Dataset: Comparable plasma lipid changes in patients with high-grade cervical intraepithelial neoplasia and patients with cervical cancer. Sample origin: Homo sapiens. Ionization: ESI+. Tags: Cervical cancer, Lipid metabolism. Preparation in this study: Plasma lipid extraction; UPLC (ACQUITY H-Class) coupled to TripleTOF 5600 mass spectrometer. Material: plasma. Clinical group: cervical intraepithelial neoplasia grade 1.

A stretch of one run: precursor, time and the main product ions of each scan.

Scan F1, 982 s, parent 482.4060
221.1498 8
447.4717 8
465.3737 16
482.4001 58
482.4063 100

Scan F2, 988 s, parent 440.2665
180.9789 21
198.9877 29
198.9917 29
311.1103 10
311.1227 21
380.1019 10
423.2353 29
423.2440 46
423.2498 29
440.2621 79
440.2709 100

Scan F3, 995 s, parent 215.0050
59.0632 28
59.0675 28
127.0855 11
156.9422 17
156.9493 22
156.9528 22
157.0289 11
173.0888 11
173.1241 11
215.0044 100

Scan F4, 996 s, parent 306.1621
59.0656 5
88.1109 5
306.1600 100

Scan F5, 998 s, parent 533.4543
329.2140 25
516.3896 30
516.4057 65
516.4153 85
516.4218 85
516.4313 65
533.4518 50
533.4615 100

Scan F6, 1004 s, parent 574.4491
59.0590 10
59.0644 16
59.0709 10
574.4441 47
574.4509 99
574.4576 100

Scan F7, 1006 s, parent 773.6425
773.3995 12
773.4388 17
773.4506 29
773.4663 34
773.5134 29
773.5606 17
773.5842 41
773.5959 41
773.6117 100
773.6235 53
773.6313 93
773.6510 47
773.6589 47
773.6707 24
773.6942 29
773.7139 17
773.8160 17
773.8711 17

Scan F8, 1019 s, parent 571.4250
513.2809 11
571.4178 72
571.4279 100

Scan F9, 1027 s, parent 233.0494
132.0065 20
173.0279 80
173.0316 100
173.0372 54
174.9998 13
216.0421 7
216.1210 7
216.1708 7
233.0507 87

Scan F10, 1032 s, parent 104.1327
56.0484 3
58.0772 3
60.0808 3
61.0860 8
61.0904 3
62.0416 3
62.0493 3
62.0850 3
72.0822 3
104.1323 55
104.1352 100

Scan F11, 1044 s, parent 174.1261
57.0737 5
115.9890 10
129.1391 5
132.0648 10
132.0762 15
174.1222 58
174.1278 100

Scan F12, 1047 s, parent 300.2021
89.0630 11
133.0816 17
133.0979 11
177.1086 11
242.0391 11
283.1723 95
283.1771 100
283.1842 39
283.2389 5
283.6980 5
300.2018 55

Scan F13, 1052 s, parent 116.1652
72.0844 5
74.0991 100

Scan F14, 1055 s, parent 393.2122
149.0197 10
150.0200 10
150.0235 20
151.0271 10
168.0369 10
179.0260 10
280.1584 15
375.0164 10
393.2165 100

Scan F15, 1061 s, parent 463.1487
342.0207 30
402.9589 20
405.2452 20
430.0954 50
446.1025 40
446.1115 70
446.1234 100
463.1468 100
463.1529 100

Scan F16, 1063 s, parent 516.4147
329.2119 21
330.2099 15
458.2895 15
458.2986 35
516.4131 46
516.4196 100

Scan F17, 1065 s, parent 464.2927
431.0787 27
447.1010 53
447.1130 100
447.1190 79
447.1249 63
447.1309 42
464.2890 68

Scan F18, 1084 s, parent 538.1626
128.9549 5
281.0468 9
283.0447 14
299.0703 5
343.0127 5
505.1004 14
521.1279 14
538.1594 91
538.1660 100

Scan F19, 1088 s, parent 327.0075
98.9843 26
174.9850 17
174.9906 39
174.9962 52
250.9924 43
250.9969 57
251.0036 48
327.0058 100

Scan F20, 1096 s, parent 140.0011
54.9851 4
54.9946 8
58.0676 8
97.0787 8
98.0822 8
98.9742 56
98.9770 100
98.9798 72
99.0895 8
99.0965 20
140.0002 43
140.0036 20

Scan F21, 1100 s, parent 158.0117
54.9895 8
54.9969 8
97.9930 12
98.9702 32
98.9759 100
98.9787 75
98.9815 48
140.0006 8
158.0083 78

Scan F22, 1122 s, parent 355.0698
59.0612 50
59.0666 100
297.1666 100
355.0692 100

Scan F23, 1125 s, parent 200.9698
139.9986 27
140.9967 27
141.0085 27
142.0271 36
142.0304 64
142.0338 100
142.0372 100
142.0405 55
159.0754 36
160.0016 36
200.9694 45

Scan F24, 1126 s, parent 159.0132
54.9842 4
98.9743 100
98.9771 79
99.9818 8

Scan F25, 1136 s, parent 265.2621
97.0997 67
135.1154 67
149.0216 67
238.2057 33
247.0192 33
247.2435 100
